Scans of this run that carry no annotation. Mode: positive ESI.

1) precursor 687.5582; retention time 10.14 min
205.155 (rel. int. 0.07), 221.113 (rel. int. 0.06), 285.013 (rel. int. 0.07), 355.076 (rel. int. 0.07), 356.053 (rel. int. 0.06), 361.033 (rel. int. 0.06), 419.280 (rel. int. 0.06), 433.336 (rel. int. 0.06), 553.456 (rel. int. 0.12), 557.470 (rel. int. 0.06), 599.509 (rel. int. 0.06), 599.538 (rel. int. 0.06), 617.520 (rel. int. 0.16), 618.517 (rel. int. 0.10), 619.525 (rel. int. 0.09), 621.560 (rel. int. 0.06), 627.484 (rel. int. 0.06), 684.597 (rel. int. 0.22), 685.318 (rel. int. 0.15), 685.431 (rel. int. 1.00), 685.542 (rel. int. 0.67), 687.563 (rel. int. 0.42)

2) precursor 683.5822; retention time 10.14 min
221.095 (rel. int. 0.20), 225.047 (rel. int. 0.14), 239.070 (rel. int. 0.15), 241.108 (rel. int. 0.10), 266.993 (rel. int. 0.12), 355.059 (rel. int. 0.20), 359.027 (rel. int. 0.28), 360.033 (rel. int. 0.29), 420.304 (rel. int. 0.10), 431.081 (rel. int. 0.13), 531.456 (rel. int. 0.11), 613.529 (rel. int. 0.16), 615.474 (rel. int. 0.14), 615.540 (rel. int. 0.16), 617.508 (rel. int. 0.29), 618.521 (rel. int. 0.12), 619.539 (rel. int. 0.11), 680.556 (rel. int. 0.12), 681.412 (rel. int. 0.13), 681.464 (rel. int. 0.32), 681.563 (rel. int. 1.00), 683.581 (rel. int. 0.60)

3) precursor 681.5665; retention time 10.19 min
167.057 (rel. int. 0.05), 223.059 (rel. int. 0.03), 225.046 (rel. int. 0.09), 239.094 (rel. int. 0.07), 241.093 (rel. int. 0.04), 284.987 (rel. int. 0.03), 299.061 (rel. int. 0.05), 302.984 (rel. int. 0.05), 327.223 (rel. int. 0.04), 341.017 (rel. int. 0.05), 355.070 (rel. int. 0.05), 356.068 (rel. int. 0.04), 359.031 (rel. int. 0.18), 360.033 (rel. int. 0.08), 373.083 (rel. int. 0.03), 418.991 (rel. int. 0.04), 429.084 (rel. int. 0.07), 430.083 (rel. int. 0.04), 615.511 (rel. int. 0.05), 616.508 (rel. int. 0.04), 617.508 (rel. int. 0.45), 681.566 (rel. int. 1.00)

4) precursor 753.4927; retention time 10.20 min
132.110 (rel. int. 0.04), 147.098 (rel. int. 0.05), 158.935 (rel. int. 0.04), 158.965 (rel. int. 0.07), 531.475 (rel. int. 0.05), 583.444 (rel. int. 0.05), 615.420 (rel. int. 0.05), 615.501 (rel. int. 0.04), 616.473 (rel. int. 0.05), 617.508 (rel. int. 1.00), 618.370 (rel. int. 0.04), 618.433 (rel. int. 0.07), 618.516 (rel. int. 0.50), 619.509 (rel. int. 0.10), 681.544 (rel. int. 0.04), 687.596 (rel. int. 0.05), 689.505 (rel. int. 0.05), 735.607 (rel. int. 0.04), 750.578 (rel. int. 0.06), 750.674 (rel. int. 0.04), 751.469 (rel. int. 0.05), 751.600 (rel. int. 0.25)

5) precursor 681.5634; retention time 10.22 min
112.085 (rel. int. 0.03), 167.057 (rel. int. 0.05), 225.045 (rel. int. 0.03), 239.091 (rel. int. 0.04), 299.053 (rel. int. 0.04), 327.234 (rel. int. 0.04), 355.048 (rel. int. 0.04), 359.033 (rel. int. 0.12), 418.991 (rel. int. 0.04), 474.489 (rel. int. 0.03), 543.506 (rel. int. 0.06), 545.507 (rel. int. 0.05), 567.471 (rel. int. 0.04), 611.511 (rel. int. 0.04), 617.508 (rel. int. 0.46), 618.506 (rel. int. 0.09), 623.509 (rel. int. 0.05), 678.431 (rel. int. 0.05), 678.605 (rel. int. 0.06), 679.505 (rel. int. 0.05), 679.567 (rel. int. 0.16), 681.561 (rel. int. 1.00)

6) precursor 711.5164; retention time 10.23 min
327.219 (rel. int. 0.04), 569.503 (rel. int. 0.04), 641.489 (rel. int. 0.04), 643.528 (rel. int. 1.00), 644.407 (rel. int. 0.05), 644.524 (rel. int. 0.43), 645.535 (rel. int. 0.14), 646.521 (rel. int. 0.05), 652.563 (rel. int. 0.04), 708.460 (rel. int. 0.04), 708.571 (rel. int. 0.08), 709.550 (rel. int. 0.07), 709.571 (rel. int. 0.10), 709.637 (rel. int. 0.05)

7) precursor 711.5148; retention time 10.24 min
207.108 (rel. int. 0.06), 291.143 (rel. int. 0.05), 303.151 (rel. int. 0.09), 307.261 (rel. int. 0.05), 327.178 (rel. int. 0.06), 327.227 (rel. int. 0.11), 584.464 (rel. int. 0.06), 593.496 (rel. int. 0.06), 641.508 (rel. int. 0.08), 643.520 (rel. int. 1.00), 644.439 (rel. int. 0.06), 644.530 (rel. int. 0.69), 645.516 (rel. int. 0.16), 695.735 (rel. int. 0.05), 707.563 (rel. int. 0.07), 708.575 (rel. int. 0.15), 709.589 (rel. int. 0.15), 711.512 (rel. int. 0.09)

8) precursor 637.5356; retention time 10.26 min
162.054 (rel. int. 0.02), 184.972 (rel. int. 0.02), 198.097 (rel. int. 0.02), 209.190 (rel. int. 0.02), 216.107 (rel. int. 0.02), 220.032 (rel. int. 0.02), 226.899 (rel. int. 0.02), 226.954 (rel. int. 0.04), 567.475 (rel. int. 0.02), 577.497 (rel. int. 0.02), 598.173 (rel. int. 0.02), 634.465 (rel. int. 0.02), 634.506 (rel. int. 0.02), 635.557 (rel. int. 0.02), 637.535 (rel. int. 1.00)

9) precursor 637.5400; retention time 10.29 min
121.066 (rel. int. 0.02), 125.104 (rel. int. 0.02), 125.134 (rel. int. 0.02), 158.962 (rel. int. 0.03), 181.108 (rel. int. 0.02), 195.075 (rel. int. 0.02), 226.947 (rel. int. 0.03), 256.967 (rel. int. 0.02), 273.130 (rel. int. 0.02), 283.265 (rel. int. 0.02), 567.395 (rel. int. 0.02), 567.467 (rel. int. 0.05), 568.444 (rel. int. 0.02), 571.479 (rel. int. 0.02), 574.476 (rel. int. 0.02), 581.481 (rel. int. 0.02), 634.480 (rel. int. 0.02), 635.477 (rel. int. 0.03), 635.567 (rel. int. 0.02), 637.532 (rel. int. 1.00)

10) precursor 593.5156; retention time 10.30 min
125.022 (rel. int. 0.05), 142.946 (rel. int. 0.05), 191.181 (rel. int. 0.04), 223.091 (rel. int. 0.05), 591.475 (rel. int. 0.21), 591.524 (rel. int. 0.09), 593.510 (rel. int. 1.00)

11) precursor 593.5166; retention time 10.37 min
181.023 (rel. int. 0.03), 193.187 (rel. int. 0.05), 591.501 (rel. int. 0.03), 593.515 (rel. int. 1.00)

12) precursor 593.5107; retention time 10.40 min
216.937 (rel. int. 0.02), 221.154 (rel. int. 0.02), 490.415 (rel. int. 0.02), 591.412 (rel. int. 0.02), 591.532 (rel. int. 0.03), 593.513 (rel. int. 1.00)

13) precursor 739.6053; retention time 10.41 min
95.089 (rel. int. 0.05), 156.979 (rel. int. 0.05), 216.917 (rel. int. 0.05), 226.957 (rel. int. 0.05), 517.461 (rel. int. 0.07), 601.512 (rel. int. 0.11), 601.580 (rel. int. 0.08), 603.526 (rel. int. 0.08), 605.541 (rel. int. 0.06), 669.541 (rel. int. 0.05), 671.585 (rel. int. 0.09), 737.439 (rel. int. 0.06), 737.610 (rel. int. 0.19), 739.609 (rel. int. 1.00)

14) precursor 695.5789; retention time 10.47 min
119.014 (rel. int. 0.05), 208.753 (rel. int. 0.05), 216.922 (rel. int. 0.05), 218.115 (rel. int. 0.05), 226.942 (rel. int. 0.12), 261.107 (rel. int. 0.05), 307.099 (rel. int. 0.05), 489.018 (rel. int. 0.06), 560.522 (rel. int. 0.05), 625.532 (rel. int. 0.07), 631.514 (rel. int. 0.05), 631.545 (rel. int. 0.07), 637.516 (rel. int. 0.08), 693.564 (rel. int. 0.17), 695.574 (rel. int. 1.00)

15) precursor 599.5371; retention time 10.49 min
132.989 (rel. int. 0.10), 158.970 (rel. int. 0.15), 178.102 (rel. int. 0.06), 226.942 (rel. int. 0.06), 312.319 (rel. int. 0.07), 363.296 (rel. int. 0.06), 369.239 (rel. int. 0.06), 542.491 (rel. int. 0.08), 597.516 (rel. int. 0.22), 599.535 (rel. int. 1.00)

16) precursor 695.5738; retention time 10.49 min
168.084 (rel. int. 0.03), 316.094 (rel. int. 0.03), 358.147 (rel. int. 0.03), 557.501 (rel. int. 0.04), 581.482 (rel. int. 0.05), 625.473 (rel. int. 0.03), 627.574 (rel. int. 0.07), 629.550 (rel. int. 0.05), 693.495 (rel. int. 0.05), 693.534 (rel. int. 0.04), 693.573 (rel. int. 0.07), 695.576 (rel. int. 1.00)

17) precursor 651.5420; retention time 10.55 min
97.092 (rel. int. 0.46), 135.117 (rel. int. 0.38), 142.090 (rel. int. 0.34), 158.959 (rel. int. 0.51), 330.309 (rel. int. 0.36), 581.502 (rel. int. 1.00), 582.477 (rel. int. 0.85), 585.484 (rel. int. 0.53), 585.527 (rel. int. 0.39), 592.536 (rel. int. 0.36), 595.497 (rel. int. 0.42), 648.549 (rel. int. 0.55), 649.542 (rel. int. 0.60)

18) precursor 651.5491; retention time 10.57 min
161.058 (rel. int. 0.03), 181.083 (rel. int. 0.03), 243.941 (rel. int. 0.04), 254.102 (rel. int. 0.03), 264.268 (rel. int. 0.04), 581.439 (rel. int. 0.04), 581.479 (rel. int. 0.07), 582.494 (rel. int. 0.09), 583.416 (rel. int. 0.04), 583.487 (rel. int. 0.05), 583.527 (rel. int. 0.06), 584.478 (rel. int. 0.04), 585.475 (rel. int. 0.03), 648.476 (rel. int. 0.05), 648.570 (rel. int. 0.07), 649.487 (rel. int. 0.05), 649.531 (rel. int. 0.06), 649.574 (rel. int. 0.04), 651.550 (rel. int. 1.00)

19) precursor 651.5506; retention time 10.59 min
100.955 (rel. int. 0.04), 264.253 (rel. int. 0.07), 284.261 (rel. int. 0.03), 581.454 (rel. int. 0.04), 581.490 (rel. int. 0.04), 582.464 (rel. int. 0.05), 583.531 (rel. int. 0.05), 584.513 (rel. int. 0.03), 595.507 (rel. int. 0.05), 649.490 (rel. int. 0.03), 649.528 (rel. int. 0.05), 649.552 (rel. int. 0.06), 651.545 (rel. int. 1.00)

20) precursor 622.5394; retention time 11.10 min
226.951 (rel. int. 0.75), 291.942 (rel. int. 0.65), 456.986 (rel. int. 0.72), 492.316 (rel. int. 0.62), 540.012 (rel. int. 1.00), 557.975 (rel. int. 0.58), 619.524 (rel. int. 1.00)

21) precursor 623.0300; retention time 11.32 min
226.922 (rel. int. 0.48), 540.000 (rel. int. 0.88), 619.531 (rel. int. 0.44), 620.567 (rel. int. 0.62), 621.434 (rel. int. 0.43), 621.523 (rel. int. 0.69), 623.034 (rel. int. 1.00)

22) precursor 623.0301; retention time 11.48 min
109.088 (rel. int. 0.32), 191.026 (rel. int. 0.35), 226.926 (rel. int. 0.39), 264.271 (rel. int. 1.00), 265.288 (rel. int. 0.35), 422.964 (rel. int. 0.42), 539.992 (rel. int. 0.61)

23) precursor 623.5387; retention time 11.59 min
147.995 (rel. int. 0.05), 236.949 (rel. int. 0.05), 252.265 (rel. int. 0.07), 264.267 (rel. int. 0.26), 265.267 (rel. int. 0.08), 282.189 (rel. int. 0.05), 282.273 (rel. int. 0.12), 331.965 (rel. int. 0.06), 371.975 (rel. int. 0.05), 418.987 (rel. int. 0.06), 419.315 (rel. int. 0.05), 477.917 (rel. int. 0.08), 539.987 (rel. int. 0.20), 558.002 (rel. int. 0.06), 620.323 (rel. int. 0.06), 620.554 (rel. int. 0.10), 621.505 (rel. int. 0.07), 621.848 (rel. int. 0.07), 622.029 (rel. int. 1.00), 623.530 (rel. int. 0.45)

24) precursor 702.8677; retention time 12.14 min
158.928 (rel. int. 0.05), 158.965 (rel. int. 0.27), 226.952 (rel. int. 1.00), 294.938 (rel. int. 0.13), 362.916 (rel. int. 0.08)

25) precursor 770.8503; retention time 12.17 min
158.966 (rel. int. 0.20), 184.071 (rel. int. 0.04), 226.952 (rel. int. 1.00), 227.958 (rel. int. 0.04), 294.941 (rel. int. 0.10), 362.927 (rel. int. 0.12), 430.906 (rel. int. 0.06)

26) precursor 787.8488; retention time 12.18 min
158.966 (rel. int. 0.20), 184.075 (rel. int. 1.00), 185.079 (rel. int. 0.16), 226.952 (rel. int. 0.64), 243.938 (rel. int. 0.23), 294.933 (rel. int. 0.04), 311.929 (rel. int. 0.10), 447.903 (rel. int. 0.07)

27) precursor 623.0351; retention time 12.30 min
125.993 (rel. int. 0.08), 269.929 (rel. int. 0.07), 287.950 (rel. int. 0.08), 290.929 (rel. int. 0.06), 329.962 (rel. int. 0.09), 331.936 (rel. int. 0.11), 351.956 (rel. int. 0.10), 373.963 (rel. int. 0.08), 393.970 (rel. int. 0.19), 413.980 (rel. int. 0.10), 415.971 (rel. int. 0.22), 455.995 (rel. int. 0.19), 457.964 (rel. int. 0.08), 476.002 (rel. int. 0.19), 477.006 (rel. int. 0.06), 477.985 (rel. int. 0.31), 495.999 (rel. int. 0.06), 539.886 (rel. int. 0.08), 540.005 (rel. int. 1.00), 541.011 (rel. int. 0.08), 558.009 (rel. int. 0.25), 623.030 (rel. int. 0.87)

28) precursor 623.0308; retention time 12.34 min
247.940 (rel. int. 0.06), 274.934 (rel. int. 0.06), 287.951 (rel. int. 0.07), 289.947 (rel. int. 0.09), 331.954 (rel. int. 0.12), 333.945 (rel. int. 0.06), 351.965 (rel. int. 0.07), 353.963 (rel. int. 0.09), 391.978 (rel. int. 0.06), 393.970 (rel. int. 0.23), 413.983 (rel. int. 0.12), 415.974 (rel. int. 0.09), 455.988 (rel. int. 0.24), 457.988 (rel. int. 0.10), 475.999 (rel. int. 0.21), 476.989 (rel. int. 0.06), 477.988 (rel. int. 0.37), 540.010 (rel. int. 1.00), 541.006 (rel. int. 0.15), 558.014 (rel. int. 0.37), 559.012 (rel. int. 0.06), 623.031 (rel. int. 0.91)

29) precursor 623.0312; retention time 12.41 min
269.937 (rel. int. 0.06), 287.947 (rel. int. 0.06), 289.945 (rel. int. 0.11), 290.918 (rel. int. 0.05), 331.955 (rel. int. 0.19), 333.945 (rel. int. 0.06), 351.961 (rel. int. 0.09), 353.952 (rel. int. 0.07), 373.964 (rel. int. 0.06), 393.970 (rel. int. 0.26), 395.967 (rel. int. 0.07), 413.979 (rel. int. 0.20), 415.976 (rel. int. 0.16), 455.987 (rel. int. 0.24), 457.984 (rel. int. 0.10), 475.997 (rel. int. 0.34), 477.990 (rel. int. 0.40), 478.980 (rel. int. 0.06), 540.008 (rel. int. 1.00), 541.010 (rel. int. 0.15), 558.018 (rel. int. 0.39), 623.028 (rel. int. 0.98)

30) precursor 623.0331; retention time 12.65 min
125.995 (rel. int. 0.05), 289.948 (rel. int. 0.07), 290.926 (rel. int. 0.04), 291.939 (rel. int. 0.05), 311.949 (rel. int. 0.06), 329.959 (rel. int. 0.05), 331.953 (rel. int. 0.15), 351.958 (rel. int. 0.09), 373.960 (rel. int. 0.06), 393.970 (rel. int. 0.23), 413.977 (rel. int. 0.17), 415.974 (rel. int. 0.17), 455.985 (rel. int. 0.23), 457.978 (rel. int. 0.05), 475.992 (rel. int. 0.23), 477.989 (rel. int. 0.45), 478.987 (rel. int. 0.05), 540.005 (rel. int. 1.00), 541.008 (rel. int. 0.14), 558.017 (rel. int. 0.38), 559.019 (rel. int. 0.05), 623.033 (rel. int. 0.87)

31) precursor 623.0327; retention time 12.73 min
287.949 (rel. int. 0.05), 289.944 (rel. int. 0.09), 291.941 (rel. int. 0.05), 331.955 (rel. int. 0.12), 333.950 (rel. int. 0.04), 351.960 (rel. int. 0.08), 353.955 (rel. int. 0.06), 391.969 (rel. int. 0.04), 393.967 (rel. int. 0.23), 395.970 (rel. int. 0.05), 413.977 (rel. int. 0.15), 415.973 (rel. int. 0.17), 416.959 (rel. int. 0.05), 455.987 (rel. int. 0.21), 457.983 (rel. int. 0.07), 475.993 (rel. int. 0.24), 477.990 (rel. int. 0.41), 478.983 (rel. int. 0.05), 540.007 (rel. int. 1.00), 541.011 (rel. int. 0.12), 558.018 (rel. int. 0.33), 623.031 (rel. int. 0.85)

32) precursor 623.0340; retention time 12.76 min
247.935 (rel. int. 0.05), 269.942 (rel. int. 0.04), 287.950 (rel. int. 0.04), 289.943 (rel. int. 0.10), 290.928 (rel. int. 0.06), 329.957 (rel. int. 0.05), 331.956 (rel. int. 0.15), 351.959 (rel. int. 0.08), 353.955 (rel. int. 0.06), 373.967 (rel. int. 0.04), 393.970 (rel. int. 0.26), 413.976 (rel. int. 0.15), 415.970 (rel. int. 0.15), 455.988 (rel. int. 0.23), 457.985 (rel. int. 0.07), 475.995 (rel. int. 0.21), 477.987 (rel. int. 0.42), 478.991 (rel. int. 0.06), 540.007 (rel. int. 1.00), 541.010 (rel. int. 0.13), 558.019 (rel. int. 0.33), 623.033 (rel. int. 0.90)

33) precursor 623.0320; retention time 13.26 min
125.991 (rel. int. 0.06), 269.939 (rel. int. 0.05), 289.943 (rel. int. 0.08), 290.928 (rel. int. 0.04), 291.935 (rel. int. 0.05), 331.954 (rel. int. 0.12), 333.949 (rel. int. 0.05), 351.960 (rel. int. 0.08), 353.961 (rel. int. 0.07), 373.963 (rel. int. 0.05), 393.971 (rel. int. 0.29), 413.977 (rel. int. 0.14), 415.973 (rel. int. 0.16), 455.988 (rel. int. 0.23), 457.980 (rel. int. 0.05), 475.995 (rel. int. 0.23), 477.990 (rel. int. 0.38), 478.984 (rel. int. 0.06), 540.007 (rel. int. 1.00), 541.008 (rel. int. 0.15), 558.017 (rel. int. 0.31), 623.032 (rel. int. 0.95)

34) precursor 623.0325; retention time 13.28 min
287.948 (rel. int. 0.06), 289.943 (rel. int. 0.09), 290.927 (rel. int. 0.06), 291.939 (rel. int. 0.05), 331.953 (rel. int. 0.14), 333.952 (rel. int. 0.06), 351.960 (rel. int. 0.14), 353.957 (rel. int. 0.07), 373.963 (rel. int. 0.07), 393.969 (rel. int. 0.27), 395.965 (rel. int. 0.06), 413.976 (rel. int. 0.18), 415.971 (rel. int. 0.15), 455.989 (rel. int. 0.23), 457.985 (rel. int. 0.07), 475.994 (rel. int. 0.23), 477.990 (rel. int. 0.43), 478.990 (rel. int. 0.06), 540.006 (rel. int. 1.00), 541.012 (rel. int. 0.14), 558.017 (rel. int. 0.40), 623.032 (rel. int. 0.96)

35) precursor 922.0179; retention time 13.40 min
256.879 (rel. int. 0.05), 446.408 (rel. int. 0.05), 775.406 (rel. int. 0.05), 922.014 (rel. int. 1.00)

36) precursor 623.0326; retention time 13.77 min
269.940 (rel. int. 0.05), 287.951 (rel. int. 0.05), 289.941 (rel. int. 0.08), 329.958 (rel. int. 0.05), 331.954 (rel. int. 0.13), 333.948 (rel. int. 0.05), 351.958 (rel. int. 0.10), 353.958 (rel. int. 0.05), 373.965 (rel. int. 0.05), 393.971 (rel. int. 0.26), 395.964 (rel. int. 0.05), 413.978 (rel. int. 0.19), 415.974 (rel. int. 0.11), 455.986 (rel. int. 0.22), 457.979 (rel. int. 0.06), 475.992 (rel. int. 0.25), 477.988 (rel. int. 0.38), 478.983 (rel. int. 0.06), 540.006 (rel. int. 1.00), 541.009 (rel. int. 0.13), 558.016 (rel. int. 0.33), 623.033 (rel. int. 0.94)

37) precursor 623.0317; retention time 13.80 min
269.939 (rel. int. 0.04), 287.948 (rel. int. 0.06), 289.945 (rel. int. 0.09), 291.937 (rel. int. 0.05), 329.960 (rel. int. 0.05), 331.954 (rel. int. 0.12), 351.959 (rel. int. 0.08), 353.956 (rel. int. 0.05), 373.964 (rel. int. 0.05), 393.971 (rel. int. 0.25), 395.965 (rel. int. 0.05), 413.977 (rel. int. 0.18), 415.970 (rel. int. 0.16), 455.989 (rel. int. 0.22), 457.982 (rel. int. 0.07), 475.991 (rel. int. 0.22), 477.991 (rel. int. 0.37), 478.989 (rel. int. 0.06), 540.005 (rel. int. 1.00), 541.009 (rel. int. 0.11), 558.018 (rel. int. 0.32), 623.032 (rel. int. 0.78)

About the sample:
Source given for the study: animalia
Acquired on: maXis
Preparation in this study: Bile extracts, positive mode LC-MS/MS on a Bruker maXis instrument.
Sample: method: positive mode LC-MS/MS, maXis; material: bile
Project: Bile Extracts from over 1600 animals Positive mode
